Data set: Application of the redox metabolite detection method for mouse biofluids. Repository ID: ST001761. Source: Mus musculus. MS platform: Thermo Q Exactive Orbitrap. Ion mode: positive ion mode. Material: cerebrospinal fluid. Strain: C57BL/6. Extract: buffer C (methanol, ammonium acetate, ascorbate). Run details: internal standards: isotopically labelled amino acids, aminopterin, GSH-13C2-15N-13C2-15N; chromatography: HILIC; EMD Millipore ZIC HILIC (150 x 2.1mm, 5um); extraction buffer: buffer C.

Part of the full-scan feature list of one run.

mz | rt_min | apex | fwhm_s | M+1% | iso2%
193.159 | 16.06 | 1.9e4 | 57 | - | -
159.157 | 16.06 | 1.7e4 | 14 | - | -
305.268 | 16.06 | 1.7e4 | 14 | - | -
87.044 | 16.06 | 1.7e4 | 12 | - | -
210.112 | 16.08 | 2.2e4 | 50 | - | -
278.247 | 16.08 | 2.0e4 | 8 | - | -
180.044 | 16.08 | 1.8e4 | 20 | - | -
364.136 | 16.08 | 1.7e4 | 15 | - | -
230.175 | 16.11 | 2.1e4 | 38 | - | -
126.102 | 16.11 | 1.8e4 | 17 | - | -
99.055 | 16.11 | 1.7e4 | 17 | - | -
422.337 | 16.13 | 1.7e4 | 12 | - | -
362.210 | 16.13 | 1.7e4 | 14 | - | -
125.060 | 16.13 | 1.6e4 | 17 | - | -
126.066 | 16.13 | 1.5e4 | 9 | - | -
170.117 | 16.16 | 2.7e4 | 317 | - | -
145.122 | 16.16 | 1.6e4 | 9 | - | -
250.891 | 16.18 | 2.0e4 | 18 | - | -
187.096 | 16.18 | 2.0e4 | 30 | - | -
129.091 | 16.18 | 1.8e4 | 30 | - | -
183.138 | 16.21 | 2.2e4 | 115 | - | -
116.002 | 16.21 | 2.1e4 | 42 | - | -
237.169 | 16.23 | 2.5e4 | 307 | - | -
154.123 | 16.23 | 2.5e4 | 51 | - | -
453.902 | 16.23 | 2.0e4 | 30 | - | -
326.146 | 16.23 | 2.0e4 | 24 | - | -
832.238 | 16.23 | 1.8e4 | 15 | - | -
163.112 | 16.23 | 1.7e4 | 11 | - | -
288.195 | 16.23 | 1.7e4 | 14 | - | -
144.102 | 16.23 | 1.6e4 | 9 | - | -
126.128 | 16.23 | 1.4e4 | 30 | - | -
153.066 | 16.23 | 1.4e4 | 12 | - | -
158.081 | 16.23 | 1.3e4 | 11 | - | -
685.201 | 16.26 | 2.5e4 | 107 | - | -
550.217 | 16.26 | 1.6e4 | 29 | - | -
200.201 | 16.26 | 1.6e4 | 18 | - | -
285.200 | 16.28 | 1.7e4 | 36 | - | -
154.097 | 16.28 | 1.5e4 | 23 | - | -
136.112 | 16.28 | 1.4e4 | 47 | - | -
293.174 | 16.28 | 1.4e4 | 14 | - | -
314.146 | 16.28 | 1.3e4 | 8 | - | -
159.065 | 16.31 | 2.0e4 | 77 | - | -
266.914 | 16.31 | 1.9e4 | 11 | - | -
304.936 | 16.31 | 1.5e4 | 21 | - | -
359.922 | 16.31 | 1.4e4 | 15 | - | -
100.039 | 16.33 | 2.3e4 | 148 | - | -
182.024 | 16.33 | 2.3e4 | 92 | - | -
364.136 | 16.33 | 2.1e4 | 8 | - | -
126.091 | 16.33 | 1.9e4 | 29 | - | -
137.071 | 16.33 | 1.5e4 | 24 | - | -
168.138 | 16.36 | 2.6e4 | 152 | - | -
98.096 | 16.36 | 2.1e4 | 78 | - | -
256.175 | 16.36 | 2.0e4 | 33 | - | -
200.128 | 16.36 | 1.9e4 | 47 | - | -
157.086 | 16.36 | 1.9e4 | 45 | - | -
213.185 | 16.36 | 1.9e4 | 92 | - | -
570.457 | 16.36 | 1.9e4 | 35 | - | -
309.227 | 16.36 | 1.9e4 | 86 | - | -
87.044 | 16.36 | 1.8e4 | 60 | - | -
151.075 | 16.36 | 1.6e4 | 26 | - | -
83.085 | 16.36 | 1.4e4 | 9 | - | -
139.050 | 16.38 | 6.0e4 | 122 | - | -
180.159 | 16.38 | 2.5e4 | 164 | - | -
191.128 | 16.38 | 1.7e4 | 17 | - | -
375.902 | 16.41 | 2.5e4 | 118 | - | -
465.376 | 16.41 | 2.2e4 | 27 | - | -
247.226 | 16.41 | 1.6e4 | 17 | - | -
337.940 | 16.44 | 2.2e4 | 23 | - | -
84.044 | 16.44 | 2.1e4 | 18 | - | -
708.487 | 16.44 | 1.5e4 | 18 | - | -
220.919 | 16.46 | 3.2e4 | 210 | - | -
142.948 | 16.46 | 2.5e4 | 65 | - | -
760.217 | 16.46 | 2.3e4 | 12 | - | -
79.021 | 16.46 | 2.3e4 | 36 | - | -
173.117 | 16.46 | 2.2e4 | 47 | - | -
405.299 | 16.46 | 2.0e4 | 50 | - | -
137.096 | 16.46 | 1.9e4 | 104 | - | -
314.146 | 16.46 | 1.9e4 | 9 | - | -
208.133 | 16.46 | 1.8e4 | 27 | - | -
227.200 | 16.46 | 1.6e4 | 20 | - | -
155.154 | 16.46 | 1.3e4 | 14 | - | -
372.065 | 16.49 | 3.8e4 | 59 | - | -
230.139 | 16.49 | 2.7e4 | 91 | - | -
166.097 | 16.49 | 2.6e4 | 60 | - | -
194.154 | 16.49 | 2.4e4 | 304 | - | -
156.077 | 16.49 | 2.0e4 | 60 | - | -
209.165 | 16.49 | 1.7e4 | 26 | - | -
118.065 | 16.49 | 1.4e4 | 18 | - | -
98.984 | 16.51 | 3.8e4 | 33 | - | -
240.142 | 16.51 | 3.6e4 | 38 | - | -
195.138 | 16.51 | 1.9e4 | 27 | - | -
133.101 | 16.51 | 1.5e4 | 14 | - | -
99.055 | 16.51 | 1.5e4 | 15 | - | -
300.897 | 16.51 | 1.4e4 | 18 | - | -
346.982 | 16.54 | 2.9e4 | 98 | - | -
101.071 | 16.54 | 2.1e4 | 15 | - | -
155.982 | 16.54 | 1.7e4 | 41 | - | -
221.138 | 16.54 | 1.6e4 | 14 | - | -
107.085 | 16.54 | 1.4e4 | 15 | - | -
268.190 | 16.56 | 2.8e4 | 68 | - | -
400.883 | 16.56 | 2.2e4 | 24 | - | -
292.908 | 16.56 | 1.8e4 | 8 | - | -
116.016 | 16.56 | 1.4e4 | 8 | - | -
488.300 | 16.59 | 2.6e4 | 8 | - | -
220.133 | 16.59 | 2.6e4 | 42 | - | -
415.211 | 16.59 | 2.5e4 | 63 | - | -
417.238 | 16.59 | 2.2e4 | 42 | - | -
118.123 | 16.59 | 1.8e4 | 11 | - | -
170.165 | 16.59 | 1.7e4 | 14 | - | -
224.083 | 16.59 | 1.7e4 | 20 | - | -
284.149 | 16.59 | 1.7e4 | 21 | - | -
424.362 | 16.59 | 1.6e4 | 18 | - | -
157.097 | 16.59 | 1.5e4 | 11 | - | -
145.170 | 16.61 | 4.6e4 | 50 | - | -
172.097 | 16.61 | 3.0e4 | 406 | - | -
460.269 | 16.61 | 2.4e4 | 146 | - | -
278.268 | 16.61 | 2.3e4 | 95 | - | -
116.071 | 16.61 | 2.0e4 | 27 | - | -
195.088 | 16.61 | 2.0e4 | 35 | - | -
278.247 | 16.61 | 1.9e4 | 17 | - | -
201.160 | 16.61 | 1.9e4 | 29 | - | -
202.144 | 16.61 | 1.4e4 | 9 | - | -
115.075 | 16.64 | 2.1e4 | 68 | - | -
174.112 | 16.64 | 1.8e4 | 14 | - | -
251.070 | 16.64 | 1.7e4 | 20 | - | -
187.096 | 16.64 | 1.7e4 | 21 | - | -
200.172 | 16.64 | 1.5e4 | 41 | - | -
375.925 | 16.66 | 2.5e4 | 115 | - | -
125.038 | 16.66 | 2.4e4 | 29 | - | -
129.066 | 16.66 | 2.4e4 | 207 | - | -
126.066 | 16.66 | 2.0e4 | 47 | - | -
88.112 | 16.66 | 1.7e4 | 23 | - | -
215.973 | 16.66 | 1.6e4 | 20 | - | -
180.102 | 16.69 | 1.9e4 | 81 | - | -
185.092 | 16.69 | 1.8e4 | 27 | - | -
165.091 | 16.69 | 1.8e4 | 14 | - | -
539.163 | 16.74 | 1.8e4 | 33 | - | -
390.877 | 16.74 | 1.7e4 | 38 | - | -
157.028 | 16.74 | 1.2e4 | 14 | - | -
352.971 | 16.76 | 2.0e4 | 63 | - | -
137.071 | 16.76 | 1.8e4 | 11 | - | -
180.044 | 16.76 | 1.5e4 | 27 | - | -
125.060 | 16.79 | 1.5e4 | 15 | - | -
144.043 | 16.79 | 1.4e4 | 11 | - | -
223.096 | 16.81 | 2.4e4 | 60 | - | -
156.102 | 16.81 | 2.3e4 | 237 | - | -
126.091 | 16.81 | 2.2e4 | 74 | - | -
412.850 | 16.81 | 1.9e4 | 68 | - | -
314.146 | 16.81 | 1.8e4 | 45 | - | -
480.233 | 16.81 | 1.7e4 | 14 | - | -
203.993 | 16.81 | 1.5e4 | 15 | - | -
352.936 | 16.81 | 1.5e4 | 17 | - | -
374.062 | 16.84 | 3.4e4 | 72 | - | -
183.168 | 16.84 | 2.9e4 | 62 | - | -
170.925 | 16.84 | 1.9e4 | 21 | - | -
164.128 | 16.84 | 1.8e4 | 36 | - | -
256.175 | 16.84 | 1.8e4 | 11 | - | -
152.107 | 16.84 | 1.4e4 | 12 | - | -
279.180 | 16.86 | 1.6e4 | 36 | - | -
435.300 | 16.86 | 1.6e4 | 17 | - | -
155.070 | 16.86 | 1.6e4 | 24 | - | -
220.199 | 16.86 | 1.4e4 | 23 | - | -
108.081 | 16.89 | 1.6e4 | 24 | - | -
197.117 | 16.89 | 1.5e4 | 18 | - | -
166.134 | 16.89 | 1.3e4 | 27 | - | -
154.050 | 16.91 | 2.5e4 | 66 | - | -
174.112 | 16.91 | 2.1e4 | 95 | - | -
96.044 | 16.91 | 1.9e4 | 23 | - | -
177.112 | 16.91 | 1.8e4 | 33 | - | -
364.136 | 16.91 | 1.6e4 | 20 | - | -
262.165 | 16.91 | 1.6e4 | 20 | - | -
304.937 | 16.91 | 1.6e4 | 24 | - | -
394.352 | 16.94 | 2.8e4 | 30 | - | -
499.204 | 16.94 | 2.4e4 | 15 | - | -
284.149 | 16.94 | 2.1e4 | 17 | - | -
240.096 | 16.94 | 1.9e4 | 12 | - | -
141.102 | 16.94 | 1.6e4 | 35 | - | -
209.165 | 16.96 | 1.9e4 | 21 | - | -
512.415 | 16.96 | 1.6e4 | 11 | - | -
305.268 | 16.96 | 1.6e4 | 9 | - | -
309.227 | 16.99 | 1.9e4 | 12 | - | -
144.102 | 16.99 | 1.8e4 | 78 | - | -
217.107 | 17.01 | 2.3e4 | 119 | - | -
128.143 | 17.01 | 1.6e4 | 23 | - | -
98.984 | 17.04 | 3.4e4 | 21 | - | -
250.994 | 17.04 | 2.9e4 | 163 | - | -
335.907 | 17.04 | 2.4e4 | 33 | - | -
570.456 | 17.04 | 2.2e4 | 26 | - | -
400.882 | 17.04 | 2.1e4 | 21 | - | -
101.071 | 17.04 | 1.9e4 | 18 | - | -
123.092 | 17.04 | 1.6e4 | 12 | - | -
165.139 | 17.04 | 1.5e4 | 27 | - | -
311.944 | 17.06 | 4.9e4 | 177 | - | -
340.267 | 17.06 | 4.7e4 | 249 | - | -
109.101 | 17.06 | 3.1e4 | 133 | - | -
300.923 | 17.06 | 2.9e4 | 38 | - | -
277.179 | 17.06 | 2.0e4 | 23 | - | -
137.071 | 17.06 | 1.8e4 | 44 | - | -
166.144 | 17.06 | 1.7e4 | 9 | - | -
211.096 | 17.06 | 1.3e4 | 14 | - | -
211.952 | 17.06 | 1.3e4 | 20 | - | -
118.068 | 17.09 | 2.4e4 | 48 | - | -
337.940 | 17.09 | 2.2e4 | 122 | - | -
326.146 | 17.09 | 1.5e4 | 14 | - | -
133.101 | 17.09 | 1.5e4 | 21 | - | -
187.133 | 17.11 | 2.2e4 | 39 | - | -
125.060 | 17.11 | 1.4e4 | 9 | - | -
125.038 | 17.14 | 2.8e4 | 18 | - | -
285.200 | 17.14 | 2.6e4 | 75 | - | -
247.226 | 17.14 | 2.1e4 | 36 | - | -
120.089 | 17.14 | 2.1e4 | 57 | - | -
89.107 | 17.14 | 1.8e4 | 15 | - | -
291.252 | 17.14 | 1.4e4 | 20 | - | -
171.145 | 17.14 | 1.3e4 | 9 | - | -
74.099 | 17.16 | 2.9e4 | 9 | - | -
128.071 | 17.16 | 2.8e4 | 127 | - | -
121.101 | 17.16 | 2.2e4 | 83 | - | -
117.102 | 17.16 | 2.1e4 | 154 | - | -
208.133 | 17.16 | 1.8e4 | 21 | - | -
262.143 | 17.16 | 1.8e4 | 21 | - | -
129.091 | 17.19 | 2.2e4 | 35 | - | -
195.983 | 17.19 | 2.0e4 | 47 | - | -
99.055 | 17.19 | 1.6e4 | 21 | - | -
126.103 | 17.19 | 1.5e4 | 15 | - | -
166.046 | 17.19 | 1.4e4 | 9 | - | -
164.136 | 17.21 | 1.5e4 | 20 | - | -
170.093 | 17.21 | 1.4e4 | 11 | - | -
84.044 | 17.24 | 2.0e4 | 36 | - | -
126.066 | 17.24 | 1.6e4 | 11 | - | -
166.097 | 17.27 | 2.5e4 | 69 | - | -
465.376 | 17.27 | 1.6e4 | 14 | - | -
352.971 | 17.27 | 1.5e4 | 23 | - | -
177.112 | 17.27 | 1.5e4 | 21 | - | -
288.195 | 17.27 | 1.4e4 | 20 | - | -
98.984 | 17.29 | 3.7e4 | 47 | - | -
254.175 | 17.29 | 2.2e4 | 44 | - | -
350.326 | 17.29 | 2.1e4 | 51 | - | -
88.112 | 17.29 | 2.0e4 | 21 | - | -
166.134 | 17.29 | 1.9e4 | 9 | - | -
335.906 | 17.29 | 1.9e4 | 23 | - | -
334.960 | 17.29 | 1.8e4 | 15 | - | -
145.122 | 17.29 | 1.6e4 | 6 | - | -
155.154 | 17.29 | 1.6e4 | 29 | - | -
273.253 | 17.29 | 1.5e4 | 17 | - | -
370.981 | 17.29 | 1.5e4 | 9 | - | -
137.025 | 17.29 | 1.4e4 | 11 | - | -
224.185 | 17.29 | 1.1e4 | 12 | - | -
412.850 | 17.32 | 2.1e4 | 11 | - | -
116.002 | 17.32 | 2.0e4 | 33 | - | -
405.299 | 17.32 | 1.7e4 | 24 | - | -
256.175 | 17.32 | 1.5e4 | 21 | - | -
141.102 | 17.32 | 1.4e4 | 15 | - | -
126.055 | 17.34 | 3.4e4 | 139 | - | -
418.893 | 17.34 | 2.7e4 | 140 | - | -
159.065 | 17.34 | 2.7e4 | 78 | - | -
413.884 | 17.34 | 2.2e4 | 100 | - | -
191.128 | 17.34 | 2.1e4 | 15 | - | -
468.389 | 17.34 | 2.0e4 | 44 | - | -
144.043 | 17.34 | 1.7e4 | 23 | - | -
196.126 | 17.34 | 1.6e4 | 12 | - | -
255.231 | 17.34 | 1.4e4 | 9 | - | -
309.227 | 17.37 | 2.0e4 | 33 | - | -
139.087 | 17.37 | 1.9e4 | 86 | - | -
336.310 | 17.37 | 1.6e4 | 18 | - | -
152.071 | 17.37 | 1.6e4 | 36 | - | -
452.880 | 17.39 | 3.4e4 | 244 | - | -
251.070 | 17.39 | 2.0e4 | 47 | - | -
476.394 | 17.39 | 2.0e4 | 45 | - | -
187.144 | 17.39 | 1.8e4 | 21 | - | -
294.206 | 17.39 | 1.8e4 | 41 | - | -
101.071 | 17.39 | 1.6e4 | 21 | - | -
131.118 | 17.39 | 1.6e4 | 14 | - | -
124.076 | 17.39 | 1.5e4 | 24 | - | -
155.982 | 17.39 | 1.4e4 | 15 | - | -
116.016 | 17.39 | 1.4e4 | 15 | - | -
580.322 | 17.42 | 4.1e4 | 23 | 40 | -
550.217 | 17.42 | 2.3e4 | 36 | - | -
277.179 | 17.42 | 2.2e4 | 56 | - | -
141.066 | 17.42 | 2.1e4 | 160 | - | -
142.134 | 17.42 | 1.8e4 | 15 | - | -
210.112 | 17.42 | 1.7e4 | 33 | - | -
74.079 | 17.42 | 1.3e4 | 20 | - | -
74.099 | 17.44 | 3.9e4 | 23 | - | -
179.990 | 17.44 | 3.4e4 | 26 | - | -
129.102 | 17.44 | 3.3e4 | 98 | - | -
163.112 | 17.44 | 2.2e4 | 59 | - | -
168.138 | 17.44 | 2.2e4 | 74 | - | -
200.172 | 17.44 | 1.7e4 | 14 | - | -
708.487 | 17.44 | 1.6e4 | 39 | - | -
129.139 | 17.44 | 1.6e4 | 18 | - | -
167.143 | 17.44 | 1.3e4 | 17 | - | -
153.066 | 17.44 | 1.1e4 | 15 | - | -
378.900 | 17.47 | 4.5e4 | 161 | - | -
229.235 | 17.47 | 3.4e4 | 254 | - | -
116.071 | 17.47 | 2.2e4 | 57 | - | -
760.218 | 17.47 | 1.8e4 | 27 | - | -
304.936 | 17.47 | 1.4e4 | 12 | - | -
183.138 | 17.49 | 2.7e4 | 169 | - | -
164.930 | 17.49 | 2.3e4 | 30 | - | -
223.169 | 17.49 | 1.9e4 | 14 | - | -
223.096 | 17.49 | 1.8e4 | 12 | - | -
556.440 | 17.49 | 1.6e4 | 8 | - | -
154.050 | 17.49 | 1.6e4 | 23 | - | -
227.128 | 17.49 | 1.5e4 | 18 | - | -
87.044 | 17.49 | 1.3e4 | 6 | - | -
251.978 | 17.52 | 2.9e4 | 155 | - | -
117.139 | 17.52 | 2.9e4 | 24 | - | -
155.990 | 17.52 | 2.8e4 | 149 | - | -
239.128 | 17.52 | 2.3e4 | 60 | - | -
460.268 | 17.52 | 2.2e4 | 60 | - | -
415.211 | 17.52 | 2.0e4 | 42 | - | -
424.362 | 17.52 | 1.8e4 | 27 | - | -
164.107 | 17.52 | 1.6e4 | 18 | - | -
152.118 | 17.52 | 1.4e4 | 9 | - | -
224.083 | 17.52 | 1.4e4 | 12 | - | -
189.148 | 17.54 | 2.1e4 | 113 | - | -
327.077 | 17.54 | 1.8e4 | 20 | - | -
208.133 | 17.54 | 1.7e4 | 17 | - | -
435.300 | 17.54 | 1.7e4 | 33 | - | -
166.086 | 17.54 | 1.6e4 | 8 | - | -
335.944 | 17.54 | 1.6e4 | 11 | - | -
362.208 | 17.54 | 1.4e4 | 9 | - | -
394.352 | 17.57 | 2.3e4 | 18 | - | -
223.980 | 17.57 | 2.0e4 | 15 | - | -
187.133 | 17.57 | 1.9e4 | 12 | - | -
103.956 | 17.57 | 1.6e4 | 30 | - | -
166.064 | 17.57 | 1.6e4 | 17 | - | -
171.959 | 17.57 | 1.5e4 | 17 | - | -
154.134 | 17.57 | 1.2e4 | 20 | - | -
256.933 | 17.59 | 1.9e4 | 14 | - | -
305.268 | 17.59 | 1.5e4 | 20 | - | -
283.165 | 17.59 | 1.4e4 | 17 | - | -
332.005 | 17.62 | 2.2e4 | 11 | - | -
179.128 | 17.64 | 2.0e4 | 12 | - | -
89.107 | 17.64 | 1.8e4 | 18 | - | -
340.915 | 17.64 | 1.8e4 | 41 | - | -
232.042 | 17.64 | 1.7e4 | 35 | - | -
375.937 | 17.67 | 6.7e4 | 205 | - | -
220.133 | 17.67 | 2.2e4 | 134 | - | -
84.044 | 17.67 | 1.8e4 | 29 | - | -
159.157 | 17.67 | 1.8e4 | 12 | - | -
166.046 | 17.67 | 1.7e4 | 33 | - | -
153.102 | 17.67 | 1.6e4 | 29 | - | -
99.055 | 17.67 | 1.6e4 | 21 | - | -
184.133 | 17.67 | 1.4e4 | 29 | - | -
222.965 | 17.69 | 2.1e4 | 20 | - | -
157.170 | 17.69 | 1.6e4 | 18 | - | -
256.175 | 17.69 | 1.4e4 | 9 | - | -
163.071 | 17.72 | 4.5e4 | 29 | - | -
686.199 | 17.72 | 1.9e4 | 15 | - | -
195.138 | 17.72 | 1.9e4 | 15 | - | -
412.850 | 17.72 | 1.9e4 | 65 | - | -
180.044 | 17.72 | 1.7e4 | 11 | - | -
137.060 | 17.72 | 1.6e4 | 12 | - | -
370.981 | 17.72 | 1.3e4 | 11 | - | -
170.165 | 17.74 | 1.7e4 | 29 | - | -
170.925 | 17.74 | 1.5e4 | 12 | - | -
187.133 | 17.77 | 2.0e4 | 38 | - | -
157.086 | 17.77 | 1.9e4 | 57 | - | -
157.097 | 17.77 | 1.2e4 | 20 | - | -
166.134 | 17.79 | 2.3e4 | 20 | - | -
143.081 | 17.79 | 2.2e4 | 121 | - | -
163.112 | 17.79 | 1.9e4 | 30 | - | -
193.159 | 17.79 | 1.5e4 | 33 | - | -
234.134 | 17.79 | 1.4e4 | 15 | - | -
151.087 | 17.79 | 1.3e4 | 15 | - | -
352.921 | 17.82 | 4.0e4 | 149 | - | -
181.939 | 17.82 | 3.2e4 | 42 | - | -
359.922 | 17.82 | 2.3e4 | 11 | - | -
112.039 | 17.82 | 2.0e4 | 175 | - | -
223.096 | 17.82 | 1.7e4 | 11 | - | -
759.219 | 17.84 | 1.9e4 | 33 | - | -
79.021 | 17.84 | 1.7e4 | 91 | - | -
262.143 | 17.84 | 1.7e4 | 14 | - | -
136.076 | 17.84 | 1.6e4 | 15 | - | -
181.159 | 17.84 | 1.5e4 | 29 | - | -
539.162 | 17.84 | 1.4e4 | 8 | - | -
140.118 | 17.87 | 2.9e4 | 78 | - | -
200.128 | 17.87 | 2.0e4 | 38 | - | -
159.100 | 17.87 | 1.9e4 | 17 | - | -
190.050 | 17.87 | 1.5e4 | 15 | - | -
185.092 | 17.87 | 1.5e4 | 11 | - | -
215.164 | 17.89 | 2.5e4 | 57 | - | -
317.149 | 17.89 | 2.3e4 | 89 | - | -
177.112 | 17.89 | 2.1e4 | 33 | - | -
126.066 | 17.89 | 1.9e4 | 17 | - | -
159.157 | 17.89 | 1.7e4 | 20 | - | -
166.064 | 17.89 | 1.4e4 | 9 | - | -
154.086 | 17.92 | 2.7e4 | 106 | - | -
269.004 | 17.92 | 2.1e4 | 39 | - | -
145.019 | 17.92 | 2.0e4 | 29 | - | -
201.160 | 17.92 | 1.8e4 | 72 | - | -
211.108 | 17.92 | 1.4e4 | 23 | - | -
199.133 | 17.92 | 1.3e4 | 21 | - | -
570.456 | 17.94 | 2.0e4 | 27 | - | -
312.899 | 17.94 | 1.8e4 | 23 | - | -
336.310 | 17.94 | 1.7e4 | 20 | - | -
189.123 | 17.94 | 1.3e4 | 9 | - | -
251.070 | 17.97 | 2.1e4 | 35 | - | -
125.038 | 17.97 | 1.9e4 | 11 | - | -
